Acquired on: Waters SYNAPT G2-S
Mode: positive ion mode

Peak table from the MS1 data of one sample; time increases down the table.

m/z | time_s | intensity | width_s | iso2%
136.076 | 202 | 1.1e2 | 11 | -
173.074 | 202 | 1.1e2 | 13 | -
160.903 | 202 | 7.7e1 | 5 | -
183.989 | 203 | 1.7e2 | 8 | -
212.918 | 204 | 1.5e2 | 6 | -
165.976 | 206 | 1.5e2 | 12 | -
175.053 | 206 | 1.4e2 | 9 | -
368.883 | 206 | 1.2e2 | 33 | -
219.082 | 209 | 1.5e2 | 9 | -
293.109 | 212 | 1.1e2 | 15 | -
274.932 | 213 | 2.9e2 | 16 | -
428.037 | 213 | 1.3e2 | 7 | -
313.033 | 213 | 1.2e2 | 16 | -
103.956 | 215 | 1.0e2 | 14 | -
357.168 | 216 | 3.2e2 | 22 | -
171.149 | 216 | 2.8e2 | 24 | -
161.096 | 216 | 1.4e2 | 21 | -
164.127 | 216 | 1.1e2 | 14 | -
137.041 | 217 | 2.1e2 | 7 | -
364.867 | 217 | 1.6e2 | 10 | -
278.902 | 219 | 1.2e2 | 13 | -
283.171 | 221 | 1.3e2 | 19 | -
121.040 | 222 | 1.8e2 | 13 | -
195.121 | 222 | 1.7e2 | 7 | -
113.071 | 223 | 1.9e2 | 32 | -
284.295 | 223 | 1.4e2 | 11 | -
234.902 | 223 | 7.6e1 | 15 | -
124.025 | 224 | 1.2e2 | 27 | -
311.164 | 225 | 1.3e2 | 10 | -
215.978 | 229 | 5.7e2 | 7 | -
177.127 | 229 | 1.3e2 | 22 | -
150.114 | 230 | 1.9e2 | 12 | -
257.063 | 230 | 1.3e2 | 7 | -
428.036 | 231 | 1.1e2 | 9 | -
357.168 | 232 | 3.9e2 | 9 | -
181.972 | 232 | 1.5e2 | 16 | -
357.171 | 234 | 3.0e2 | 9 | -
235.169 | 234 | 1.3e2 | 26 | -
157.043 | 235 | 1.5e2 | 46 | -
136.062 | 237 | 1.8e2 | 20 | -
219.081 | 238 | 2.6e2 | 19 | -
327.201 | 240 | 1.5e2 | 14 | -
118.065 | 240 | 8.9e1 | 10 | -
176.875 | 241 | 1.6e2 | 8 | -
129.102 | 241 | 1.2e2 | 15 | -
105.034 | 242 | 1.4e2 | 15 | -
364.866 | 242 | 1.2e2 | 11 | -
187.126 | 244 | 1.4e2 | 6 | -
150.113 | 245 | 2.9e2 | 32 | -
161.060 | 247 | 1.0e2 | 10 | -
212.920 | 248 | 1.2e2 | 9 | -
332.331 | 248 | 8.0e1 | 4 | -
278.903 | 249 | 1.9e2 | 18 | -
136.076 | 251 | 1.2e2 | 9 | -
177.129 | 252 | 8.4e1 | 6 | -
139.051 | 253 | 7.8e1 | 11 | -
157.135 | 254 | 8.2e1 | 8 | -
121.040 | 255 | 1.4e2 | 35 | -
257.066 | 258 | 2.3e2 | 12 | -
170.129 | 258 | 2.2e2 | 13 | -
136.062 | 258 | 1.0e2 | 19 | -
352.909 | 260 | 2.9e2 | 6 | -
132.102 | 260 | 7.7e1 | 12 | -
170.096 | 263 | 1.4e2 | 14 | -
283.173 | 263 | 1.4e2 | 4 | -
371.228 | 264 | 1.3e2 | 11 | -
358.174 | 266 | 1.1e2 | 15 | -
352.909 | 268 | 2.4e2 | 10 | -
368.882 | 268 | 1.5e2 | 5 | -
239.094 | 268 | 1.1e2 | 11 | -
295.081 | 270 | 1.1e2 | 10 | -
177.128 | 271 | 1.4e2 | 14 | -
357.169 | 272 | 3.1e2 | 7 | -
149.023 | 273 | 2.6e2 | 11 | -
293.109 | 273 | 1.5e2 | 22 | -
338.870 | 275 | 1.7e2 | 8 | -
156.078 | 277 | 1.2e2 | 10 | -
179.036 | 280 | 9.7e1 | 10 | -
157.043 | 282 | 2.7e2 | 10 | -
140.003 | 282 | 2.6e2 | 9 | -
327.199 | 282 | 2.0e2 | 20 | -
167.994 | 283 | 3.4e2 | 21 | -
257.066 | 284 | 3.3e2 | 9 | -
357.166 | 287 | 2.5e2 | 15 | -
313.030 | 287 | 2.3e2 | 17 | -
121.040 | 288 | 1.3e2 | 32 | -
222.113 | 289 | 1.2e2 | 11 | -
274.931 | 290 | 2.8e2 | 13 | -
219.081 | 290 | 2.5e2 | 11 | -
388.252 | 290 | 1.3e2 | 11 | -
154.983 | 291 | 1.5e2 | 11 | -
298.062 | 292 | 2.2e2 | 6 | -
161.098 | 292 | 1.7e2 | 14 | -
168.999 | 292 | 1.7e2 | 30 | -
297.056 | 293 | 4.3e2 | 11 | -
235.169 | 294 | 1.3e2 | 8 | -
283.169 | 294 | 1.2e2 | 8 | -
129.103 | 295 | 2.5e2 | 16 | -
167.018 | 295 | 1.2e2 | 9 | -
120.981 | 295 | 9.4e1 | 13 | -
371.227 | 297 | 1.9e2 | 17 | -
311.162 | 299 | 1.4e2 | 7 | -
149.024 | 300 | 2.2e2 | 25 | -
388.258 | 300 | 1.4e2 | 10 | -
365.105 | 302 | 1.1e2 | 21 | -
187.127 | 302 | 1.1e2 | 20 | -
432.280 | 304 | 1.6e2 | 27 | -
136.063 | 304 | 1.2e2 | 15 | -
133.086 | 304 | 1.0e2 | 11 | -
364.865 | 305 | 2.2e2 | 5 | -
428.035 | 305 | 1.7e2 | 16 | -
157.043 | 306 | 1.3e2 | 10 | -
275.077 | 306 | 1.2e2 | 16 | -
139.050 | 307 | 1.3e2 | 10 | -
154.983 | 308 | 2.0e2 | 23 | -
327.199 | 308 | 1.8e2 | 16 | -
156.077 | 308 | 1.7e2 | 19 | -
415.255 | 308 | 1.3e2 | 10 | -
368.881 | 308 | 9.1e1 | 14 | -
397.158 | 309 | 1.3e2 | 21 | -
177.113 | 311 | 1.4e2 | 6 | -
278.903 | 311 | 1.4e2 | 11 | -
179.064 | 311 | 1.1e2 | 9 | -
283.177 | 315 | 2.0e2 | 9 | -
476.307 | 316 | 1.6e2 | 6 | -
266.174 | 316 | 1.0e2 | 15 | -
138.987 | 316 | 7.5e1 | 7 | -
170.128 | 317 | 2.9e2 | 18 | -
564.359 | 317 | 2.0e2 | 18 | -
140.002 | 317 | 1.9e2 | 19 | -
339.180 | 317 | 9.2e1 | 8 | -
257.064 | 319 | 3.0e2 | 11 | -
476.303 | 320 | 3.4e2 | 16 | -
332.331 | 320 | 1.4e2 | 12 | -
111.092 | 321 | 2.7e2 | 14 | -
258.068 | 321 | 1.4e2 | 12 | -
364.864 | 321 | 1.1e2 | 11 | -
103.956 | 322 | 1.2e2 | 10 | -
280.093 | 323 | 3.0e2 | 9 | -
299.055 | 323 | 1.4e2 | 9 | -
119.085 | 323 | 8.2e1 | 13 | -
274.089 | 325 | 2.5e2 | 9 | -
313.033 | 325 | 2.5e2 | 7 | -
275.047 | 325 | 1.4e2 | 10 | -
338.869 | 326 | 2.1e2 | 12 | -
476.312 | 326 | 1.7e2 | 11 | -
199.180 | 326 | 1.4e2 | 39 | -
271.170 | 326 | 1.1e2 | 12 | -
124.024 | 327 | 8.3e1 | 17 | -
534.777 | 327 | 8.0e1 | 10 | -
121.040 | 329 | 1.6e2 | 26 | -
132.102 | 329 | 1.1e2 | 13 | -
300.883 | 329 | 1.0e2 | 10 | -
357.174 | 330 | 2.8e2 | 9 | -
352.907 | 330 | 1.7e2 | 29 | -
219.081 | 331 | 3.2e2 | 23 | -
120.983 | 332 | 1.3e2 | 28 | -
428.038 | 332 | 5.7e1 | 6 | -
357.168 | 334 | 3.5e2 | 24 | -
298.061 | 335 | 1.9e2 | 10 | -
354.846 | 335 | 9.1e1 | 9 | -
138.988 | 336 | 1.1e2 | 21 | -
257.066 | 337 | 3.8e2 | 22 | -
255.088 | 339 | 1.7e2 | 11 | -
293.108 | 339 | 1.6e2 | 13 | -
521.335 | 339 | 1.2e2 | 7 | -
168.999 | 341 | 3.7e2 | 6 | -
150.112 | 341 | 3.6e2 | 8 | -
274.930 | 341 | 1.8e2 | 11 | -
413.136 | 341 | 1.4e2 | 16 | -
327.201 | 342 | 1.2e2 | 8 | -
119.086 | 342 | 9.3e1 | 6 | -
180.105 | 343 | 5.3e2 | 4 | -
170.127 | 343 | 2.3e2 | 27 | -
358.171 | 343 | 1.8e2 | 8 | -
520.331 | 344 | 3.5e2 | 16 | -
113.071 | 344 | 3.2e2 | 18 | -
278.902 | 344 | 1.8e2 | 19 | -
195.121 | 344 | 1.8e2 | 18 | -
158.096 | 344 | 1.4e2 | 14 | -
608.376 | 345 | 1.8e2 | 6 | -
144.982 | 345 | 1.3e2 | 11 | -
608.387 | 347 | 3.4e2 | 5 | -
157.043 | 348 | 1.9e2 | 22 | -
215.020 | 348 | 1.2e2 | 7 | -
428.034 | 350 | 1.5e2 | 8 | -
239.148 | 351 | 2.0e2 | 6 | -
367.207 | 351 | 1.5e2 | 10 | -
375.036 | 351 | 1.3e2 | 8 | -
180.105 | 352 | 3.0e2 | 27 | -
138.128 | 352 | 1.5e2 | 14 | -
179.034 | 352 | 9.2e1 | 8 | -
564.359 | 353 | 4.9e2 | 8 | -
103.956 | 353 | 1.0e2 | 19 | -
275.075 | 354 | 1.4e2 | 8 | -
382.874 | 354 | 9.5e1 | 9 | -
154.981 | 357 | 4.4e2 | 8 | -
199.985 | 357 | 4.0e2 | 5 | -
170.130 | 357 | 2.5e2 | 8 | -
111.092 | 357 | 2.4e2 | 9 | -
